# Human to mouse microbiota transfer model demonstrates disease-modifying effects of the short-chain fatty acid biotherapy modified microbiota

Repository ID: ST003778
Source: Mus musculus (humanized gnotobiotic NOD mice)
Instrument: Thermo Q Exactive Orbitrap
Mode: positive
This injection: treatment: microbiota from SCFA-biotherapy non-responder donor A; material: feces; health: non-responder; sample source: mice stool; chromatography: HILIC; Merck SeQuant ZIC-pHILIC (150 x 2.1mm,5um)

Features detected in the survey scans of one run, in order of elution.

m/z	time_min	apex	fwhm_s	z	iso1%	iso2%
465.1888	8.67	1.4e6	21	-	-	-
309.1081	8.67	1.2e6	19	-	-	-
424.2091	8.67	1.2e6	41	-	-	-
172.1085	8.67	1.1e6	22	-	-	-
98.0601	8.69	4.2e6	14	-	-	-
216.0982	8.69	2.1e6	15	-	-	-
134.0273	8.69	1.6e6	12	-	-	-
367.1502	8.69	1.1e6	69	-	-	-
158.0921	8.70	4.5e6	14	-	-	-
188.0381	8.70	3.4e6	18	-	-	-
327.1695	8.70	2.1e6	23	-	-	-
284.1622	8.70	1.2e6	35	-	-	-
329.1844	8.70	1.0e6	14	-	-	-
318.1552	8.70	9.9e5	31	-	-	-
346.2128	8.70	8.9e5	22	-	-	-
164.0922	8.72	3.6e6	16	-	-	-
184.0610	8.72	3.1e6	22	-	-	-
218.0487	8.72	1.2e6	12	-	-	-
155.0818	8.72	1.2e6	48	-	-	-
250.0714	8.72	1.1e6	74	-	-	-
300.1065	8.73	1.8e6	14	-	-	-
197.1291	8.73	1.8e6	16	-	-	-
196.1085	8.73	1.5e6	16	-	-	-
180.0749	8.73	1.2e6	12	-	-	-
373.2810	8.73	9.2e5	15	-	-	-
317.1345	8.75	1.3e6	12	-	-	-
259.2020	8.75	1.2e6	19	-	-	-
181.0977	8.75	1.1e6	24	-	-	-
266.1867	8.75	1.1e6	16	-	-	-
229.1557	8.75	9.8e5	11	-	-	-
361.1760	8.75	9.0e5	12	-	-	-
280.1546	8.75	8.9e5	21	-	-	-
175.0831	8.76	3.2e6	13	-	-	-
360.1650	8.76	2.2e6	90	-	-	-
289.0923	8.76	1.5e6	77	-	-	-
197.0650	8.76	1.2e6	16	-	-	-
397.1975	8.76	9.6e5	11	-	-	-
209.0673	8.76	8.8e5	30	-	-	-
376.1599	8.78	8.8e5	19	-	-	-
286.1407	8.79	2.8e6	55	-	-	-
455.1168	8.79	2.1e6	18	-	-	-
334.1768	8.79	1.2e6	37	-	-	-
203.0557	8.79	1.1e6	20	-	-	-
472.2085	8.79	1.0e6	4	-	-	-
202.0716	8.79	9.5e5	12	-	-	-
205.0978	8.79	9.3e5	13	-	-	-
448.2197	8.81	3.5e6	16	1	32	-
284.1485	8.81	3.2e6	49	-	-	-
407.1926	8.81	2.0e6	35	-	-	-
332.1707	8.81	1.4e6	9	-	-	-
167.0456	8.82	1.8e6	17	-	-	-
204.0444	8.82	1.6e6	14	-	-	-
399.1898	8.82	1.3e6	25	-	-	-
450.2267	8.82	1.3e6	16	-	-	-
362.1802	8.82	1.2e6	33	-	-	-
193.0978	8.82	9.6e5	19	-	-	-
272.1254	8.82	9.3e5	36	-	-	-
215.1394	8.84	2.9e6	53	-	-	-
344.1988	8.84	2.6e6	16	1	28	-
435.2361	8.84	2.5e6	17	-	-	-
382.1137	8.84	1.5e6	37	-	-	-
227.1125	8.84	1.1e6	28	-	-	-
227.1285	8.84	9.6e5	12	-	-	-
390.2031	8.84	9.0e5	23	-	-	-
216.0695	8.84	8.8e5	13	-	-	-
244.0986	8.85	2.7e6	16	-	-	-
313.1526	8.85	2.4e6	30	-	-	-
360.1288	8.85	1.2e6	22	-	-	-
468.2506	8.85	1.0e6	10	-	-	-
280.1291	8.87	2.4e6	17	-	-	-
359.1609	8.87	1.4e6	41	-	-	-
245.1501	8.87	1.2e6	40	-	-	-
371.1812	8.87	1.2e6	13	-	-	-
290.1751	8.87	9.5e5	21	-	-	-
343.1503	8.88	1.8e6	46	-	-	-
465.2716	8.88	1.6e6	20	-	-	-
233.1134	8.88	1.3e6	79	-	-	-
314.1735	8.88	9.9e5	8	-	-	-
356.1323	8.88	9.4e5	15	-	-	-
395.1820	8.88	9.2e5	5	-	-	-
305.1498	8.88	9.1e5	18	-	-	-
118.0864	8.88	8.8e5	30	-	-	-
859.1926	8.90	1.8e6	17	1	46	-
126.0916	8.90	1.4e6	26	-	-	-
232.0821	8.90	1.1e6	25	-	-	-
275.1245	8.90	1.0e6	51	-	-	-
310.0917	8.90	9.2e5	15	-	-	-
227.1396	8.91	3.8e6	26	-	-	-
128.0708	8.91	3.6e6	95	-	-	-
204.0872	8.91	3.6e6	19	-	-	-
316.1382	8.91	2.0e6	51	-	-	-
314.1590	8.91	1.5e6	39	-	-	-
283.1652	8.91	1.3e6	37	-	-	-
238.0937	8.91	1.3e6	18	-	-	-
268.0814	8.91	1.2e6	67	-	-	-
388.1600	8.91	1.2e6	76	-	-	-
400.1588	8.91	1.1e6	5	-	-	-
289.1230	8.91	9.8e5	11	-	-	-
250.1297	8.91	9.0e5	17	-	-	-
224.1286	8.93	2.5e6	19	-	-	-
292.1912	8.93	1.5e6	20	-	-	-
171.0951	8.93	1.4e6	15	-	-	-
208.0974	8.94	3.4e6	36	-	-	-
432.1981	8.94	2.4e6	46	-	-	-
312.1443	8.94	1.4e6	41	-	-	-
358.1486	8.94	1.3e6	21	-	-	-
328.1533	8.94	1.2e6	18	-	-	-
260.0922	8.96	4.1e6	30	-	-	-
399.1774	8.96	9.1e5	5	-	-	-
279.0958	8.98	2.1e6	21	-	-	-
221.0926	8.98	1.4e6	36	-	-	-
195.1135	8.98	1.1e6	26	-	-	-
301.1216	8.99	1.6e6	19	-	-	-
421.1610	8.99	1.2e6	30	-	-	-
259.0798	8.99	1.0e6	28	-	-	-
231.1137	9.01	3.3e6	20	-	-	-
350.1652	9.01	1.3e6	39	-	-	-
161.0924	9.01	9.6e5	12	-	-	-
234.1342	9.02	4.2e6	30	-	-	-
167.0820	9.02	1.3e6	32	-	-	-
154.0503	9.02	1.0e6	11	-	-	-
172.0805	9.02	9.9e5	13	-	-	-
255.1458	9.02	9.3e5	25	-	-	-
234.0770	9.04	4.1e6	35	-	-	-
144.9825	9.04	1.6e6	91	-	-	-
382.2083	9.04	1.6e6	21	-	-	-
338.1230	9.04	1.3e6	41	-	-	-
318.0981	9.04	1.3e6	27	-	-	-
324.2034	9.04	1.1e6	14	-	-	-
231.0520	9.04	1.1e6	20	-	-	-
365.2073	9.04	9.4e5	17	-	-	-
117.0548	9.05	2.8e6	23	-	-	-
406.1584	9.05	2.3e6	23	-	-	-
99.0554	9.05	1.7e6	13	-	-	-
255.0863	9.05	1.1e6	41	-	-	-
206.0567	9.05	9.5e5	6	-	-	-
362.2074	9.05	9.1e5	17	-	-	-
267.1214	9.05	9.1e5	26	-	-	-
210.0879	9.07	3.7e6	17	-	-	-
247.1288	9.07	1.9e6	21	-	-	-
289.2124	9.07	1.4e6	17	-	-	-
246.0870	9.08	3.3e6	17	-	-	-
385.1803	9.08	2.1e6	21	-	-	-
330.1823	9.08	1.4e6	34	-	-	-
191.0821	9.08	1.3e6	21	-	-	-
211.0717	9.08	1.1e6	9	-	-	-
181.0724	9.08	1.1e6	13	-	-	-
313.0898	9.08	1.0e6	49	-	-	-
282.1545	9.10	1.4e6	23	-	-	-
344.1332	9.10	1.3e6	44	-	-	-
376.2233	9.11	1.0e6	21	-	-	-
399.1770	9.11	9.3e5	8	-	-	-
296.1620	9.13	2.7e6	17	-	-	-
320.1976	9.13	2.5e6	23	-	-	-
278.1133	9.13	1.5e6	18	-	-	-
313.1764	9.13	9.9e5	51	-	-	-
362.1439	9.13	9.1e5	16	-	-	-
408.1757	9.13	9.0e5	14	-	-	-
189.1239	9.14	3.7e6	30	-	-	-
617.1907	9.14	2.2e6	37	-	-	-
234.0435	9.14	1.2e6	61	-	-	-
324.1281	9.14	1.0e6	58	-	-	-
388.2592	9.14	8.6e5	26	-	-	-
159.0768	9.16	2.0e6	20	-	-	-
150.1128	9.16	1.6e6	22	-	-	-
477.2346	9.16	1.2e6	21	-	-	-
298.1142	9.16	9.6e5	17	-	-	-
349.1399	9.17	2.0e6	27	-	-	-
203.0910	9.19	1.5e6	15	-	-	-
468.2533	9.19	1.4e6	16	-	-	-
337.1762	9.19	1.1e6	39	-	-	-
126.0664	9.19	1.0e6	15	-	-	-
259.1486	9.19	8.8e5	13	-	-	-
168.1024	9.20	1.5e6	17	-	-	-
355.1864	9.20	1.2e6	83	-	-	-
338.1716	9.22	3.8e6	13	-	-	-
274.1289	9.22	3.4e6	57	-	-	-
293.1862	9.22	2.3e6	20	-	-	-
263.1324	9.22	9.4e5	7	-	-	-
160.0972	9.22	8.9e5	25	-	-	-
379.1714	9.23	4.1e6	46	-	-	-
146.0603	9.23	2.1e6	14	-	-	-
201.0875	9.23	1.9e6	26	-	-	-
556.1657	9.23	1.5e6	12	-	-	-
220.1084	9.23	1.4e6	25	-	-	-
169.0692	9.23	1.0e6	16	-	-	-
340.1390	9.23	8.9e5	5	-	-	-
284.1250	9.25	3.9e6	44	-	-	-
406.2095	9.25	3.0e6	25	1	36	-
356.1327	9.25	1.0e6	13	-	-	-
340.1874	9.25	9.9e5	16	-	-	-
286.1071	9.25	9.7e5	21	-	-	-
621.1425	9.25	9.6e5	26	-	-	-
217.1083	9.25	9.3e5	41	-	-	-
238.1443	9.25	8.9e5	8	-	-	-
213.0873	9.26	3.0e6	17	-	-	-
216.0697	9.26	2.3e6	12	-	-	-
269.1499	9.26	2.2e6	31	-	-	-
239.1230	9.26	1.2e6	19	-	-	-
241.1016	9.26	1.2e6	20	-	-	-
188.1287	9.26	1.1e6	48	-	-	-
172.0802	9.26	1.1e6	13	-	-	-
99.0441	9.28	2.6e6	19	-	-	-
308.1356	9.28	2.4e6	26	-	-	-
280.2027	9.28	1.9e6	16	-	-	-
263.1027	9.28	1.6e6	33	-	-	-
173.0813	9.28	1.6e6	23	-	-	-
380.1779	9.28	1.2e6	58	-	-	-
218.1390	9.28	1.2e6	19	-	-	-
143.0706	9.28	9.5e5	25	-	-	-
269.1123	9.29	4.2e6	23	-	-	-
172.1085	9.29	3.8e6	16	-	-	-
336.1919	9.29	3.5e6	26	1	19	-
246.0980	9.29	2.9e6	56	-	-	-
236.0782	9.29	2.5e6	20	-	-	-
220.0831	9.29	1.9e6	16	-	-	-
257.1498	9.29	1.8e6	39	-	-	-
366.2136	9.29	1.4e6	22	-	-	-
218.0928	9.29	1.2e6	17	-	-	-
130.0865	9.29	8.8e5	15	-	-	-
154.0866	9.31	4.5e6	15	-	-	-
237.0857	9.31	4.5e6	35	-	-	-
208.1184	9.31	4.4e6	23	-	-	-
184.0609	9.31	4.4e6	16	-	-	-
306.1550	9.31	1.4e6	46	-	-	-
332.1338	9.31	1.4e6	22	-	-	-
212.1286	9.31	1.0e6	21	-	-	-
276.1595	9.32	2.0e6	14	-	-	-
409.1730	9.32	1.9e6	16	-	-	-
364.1867	9.32	1.6e6	22	-	-	-
354.2024	9.32	1.5e6	34	-	-	-
232.0611	9.32	1.2e6	15	-	-	-
329.1826	9.32	1.1e6	17	-	-	-
303.1351	9.32	1.1e6	34	-	-	-
209.1181	9.32	1.1e6	51	-	-	-
262.0805	9.32	9.8e5	16	-	-	-
177.0334	9.32	9.2e5	8	-	-	-
326.1224	9.34	3.8e6	41	-	-	-
110.0602	9.34	2.4e6	20	-	-	-
318.1818	9.34	2.1e6	31	-	-	-
198.1130	9.34	2.1e6	26	-	-	-
523.2269	9.34	1.6e6	11	-	-	-
142.0630	9.34	1.1e6	34	-	-	-
179.0819	9.34	1.0e6	14	-	-	-
400.1867	9.34	1.0e6	6	-	-	-
395.2160	9.34	9.9e5	26	-	-	-
266.1137	9.34	9.0e5	7	-	-	-
168.0330	9.36	2.6e6	14	-	-	-
216.1236	9.36	2.4e6	47	-	-	-
111.0441	9.36	2.2e6	51	-	-	-
138.0433	9.36	1.6e6	11	-	-	-
334.1289	9.36	1.1e6	23	-	-	-
191.1072	9.36	8.9e5	7	-	-	-
320.1605	9.37	2.2e6	27	-	-	-
294.1564	9.37	1.8e6	32	-	-	-
255.0977	9.37	1.3e6	47	-	-	-
291.1077	9.37	1.3e6	20	-	-	-
367.1495	9.37	1.2e6	21	-	-	-
148.0971	9.37	1.1e6	26	-	-	-
227.1283	9.37	1.1e6	16	-	-	-
350.1436	9.37	9.5e5	5	-	-	-
399.1863	9.37	9.4e5	10	-	-	-
354.1173	9.37	9.3e5	19	-	-	-
321.1573	9.39	4.5e6	18	-	-	-
254.1142	9.39	2.8e6	15	-	-	-
126.0222	9.39	2.0e6	15	-	-	-
252.1234	9.39	1.9e6	57	-	-	-
282.1198	9.39	1.7e6	36	-	-	-
267.1217	9.39	1.6e6	17	-	-	-
262.1657	9.40	4.2e6	14	-	-	-
334.0927	9.40	3.0e6	16	-	-	-
188.0381	9.40	1.4e6	16	-	-	-
277.0855	9.40	9.1e5	13	-	-	-
253.1299	9.40	8.7e5	102	-	-	-
186.1130	9.42	1.9e6	17	-	-	-
324.1668	9.42	1.4e6	10	-	-	-
215.0669	9.42	1.4e6	16	-	-	-
394.1977	9.42	1.2e6	66	-	-	-
383.1456	9.42	1.2e6	61	-	-	-
324.1283	9.42	1.1e6	7	-	-	-
199.0718	9.42	1.0e6	15	-	-	-
318.1549	9.42	1.0e6	34	-	-	-
225.1237	9.43	2.9e6	20	-	-	-
306.1189	9.43	1.6e6	47	-	-	-
100.0758	9.43	1.2e6	46	-	-	-
158.0925	9.43	8.7e5	9	-	-	-
174.0224	9.45	3.7e6	19	-	-	-
209.0540	9.45	1.6e6	14	-	-	-
367.1871	9.45	1.3e6	29	-	-	-
350.2076	9.45	1.1e6	76	-	-	-
152.0709	9.46	4.4e6	27	-	-	-
295.1048	9.46	2.6e6	22	-	-	-
113.0347	9.46	1.8e6	16	-	-	-
241.1550	9.46	9.0e5	25	-	-	-
303.1554	9.48	3.2e6	93	-	-	-
243.1068	9.48	1.6e6	20	-	-	-
397.1958	9.48	1.5e6	22	-	-	-
323.1968	9.48	1.3e6	21	-	-	-
178.1079	9.48	1.2e6	48	-	-	-
269.1378	9.48	9.6e5	26	-	-	-
147.0849	9.48	8.8e5	9	-	-	-
314.1220	9.49	3.1e6	61	-	-	-
376.1865	9.49	1.4e6	15	-	-	-
394.1618	9.49	1.4e6	26	-	-	-
382.2083	9.49	1.4e6	15	-	-	-
259.1126	9.49	1.4e6	19	-	-	-
397.1717	9.49	1.2e6	11	-	-	-
364.1387	9.49	9.5e5	18	-	-	-
245.1499	9.51	2.9e6	16	-	-	-
224.1034	9.51	2.6e6	19	-	-	-
387.1755	9.51	2.1e6	60	-	-	-
202.0716	9.51	1.3e6	61	-	-	-
233.0924	9.51	1.3e6	31	-	-	-
288.1230	9.51	1.1e6	43	-	-	-
352.1390	9.51	1.1e6	18	-	-	-
201.1239	9.51	1.0e6	46	-	-	-
206.1392	9.52	1.7e6	23	-	-	-
355.1860	9.52	1.7e6	20	-	-	-
224.1134	9.52	1.5e6	20	-	-	-
396.1930	9.54	4.0e6	18	-	-	-
187.1083	9.54	2.9e6	39	-	-	-
376.1603	9.54	2.4e6	24	-	-	-
196.0836	9.54	1.5e6	17	-	-	-
370.1614	9.54	1.4e6	23	-	-	-
381.1759	9.54	1.2e6	11	-	-	-
386.1931	9.54	9.6e5	9	-	-	-
415.1801	9.54	8.7e5	12	-	-	-
310.1494	9.55	1.5e6	18	-	-	-
371.1452	9.55	1.3e6	80	-	-	-
260.1337	9.55	1.1e6	43	-	-	-
379.2959	9.55	1.1e6	57	-	-	-
198.0436	9.55	9.1e5	14	-	-	-
288.1443	9.57	1.1e6	35	-	-	-
225.0981	9.57	1.1e6	36	-	-	-
342.1184	9.57	9.9e5	10	-	-	-
305.1711	9.57	9.2e5	15	-	-	-
338.1223	9.57	9.0e5	8	-	-	-
229.1550	9.58	2.8e6	16	-	-	-
158.1179	9.58	2.5e6	29	-	-	-
250.0937	9.58	1.9e6	25	-	-	-
326.1562	9.58	1.3e6	47	-	-	-
292.1660	9.58	1.1e6	25	-	-	-
329.1835	9.58	1.1e6	15	-	-	-
244.0815	9.60	2.2e6	62	-	-	-
278.0643	9.60	1.6e6	22	-	-	-
683.2380	9.60	1.4e6	21	-	-	-
264.1449	9.60	1.3e6	44	-	-	-
374.2077	9.60	1.3e6	25	-	-	-
313.1071	9.60	1.2e6	10	-	-	-
247.0815	9.60	1.2e6	27	-	-	-
192.1237	9.60	1.1e6	22	-	-	-
207.0870	9.60	1.1e6	23	-	-	-
169.0613	9.60	1.1e6	25	-	-	-
331.1173	9.60	1.1e6	15	-	-	-
270.1336	9.61	4.5e6	32	-	-	-
436.1831	9.61	2.5e6	18	-	-	-
829.1827	9.61	1.7e6	20	1	51	-
345.1661	9.61	1.6e6	13	-	-	-
272.1261	9.61	1.0e6	32	-	-	-
172.0609	9.61	9.3e5	28	-	-	-
344.1333	9.61	9.1e5	18	-	-	-
309.1447	9.63	3.6e6	21	-	-	-
586.1773	9.63	2.2e6	28	-	-	-
481.3029	9.63	1.9e6	14	-	-	-
212.1040	9.63	1.8e6	16	-	-	-
238.0827	9.64	3.5e6	23	-	-	-
348.1444	9.64	1.7e6	14	-	-	-
166.0503	9.64	1.3e6	48	-	-	-
170.0929	9.64	1.2e6	19	-	-	-
250.1292	9.66	1.6e6	36	-	-	-
266.1138	9.66	1.2e6	23	-	-	-
241.0820	9.66	1.1e6	21	-	-	-
100.0394	9.66	1.0e6	13	-	-	-
178.0713	9.66	9.5e5	15	-	-	-
386.1435	9.66	8.7e5	16	-	-	-
346.1489	9.67	2.3e6	20	-	-	-
392.1826	9.67	1.5e6	21	-	-	-
235.1081	9.67	1.3e6	50	-	-	-
373.1605	9.69	1.1e6	40	-	-	-
342.1184	9.69	1.0e6	29	-	-	-
318.1185	9.69	9.0e5	27	-	-	-
257.0856	9.70	3.4e6	15	-	-	-
238.0711	9.70	2.1e6	23	-	-	-
299.1610	9.70	2.1e6	27	-	-	-
330.2142	9.70	1.4e6	15	-	-	-
328.1598	9.70	1.3e6	18	-	-	-
177.0663	9.72	3.3e6	16	-	-	-
210.1130	9.72	3.1e6	28	-	-	-
203.1031	9.72	2.3e6	16	-	-	-
344.1830	9.72	2.0e6	29	-	-	-
217.0715	9.72	1.3e6	28	-	-	-
372.1602	9.72	9.7e5	12	-	-	-
250.1076	9.73	1.4e6	17	-	-	-
271.1102	9.73	1.1e6	15	-	-	-
168.0772	9.73	1.1e6	23	-	-	-
243.0975	9.73	1.1e6	29	-	-	-
175.1166	9.73	1.0e6	14	-	-	-
310.1140	9.73	1.0e6	35	-	-	-
181.0976	9.73	9.3e5	15	-	-	-
134.0815	9.75	1.3e6	16	-	-	-
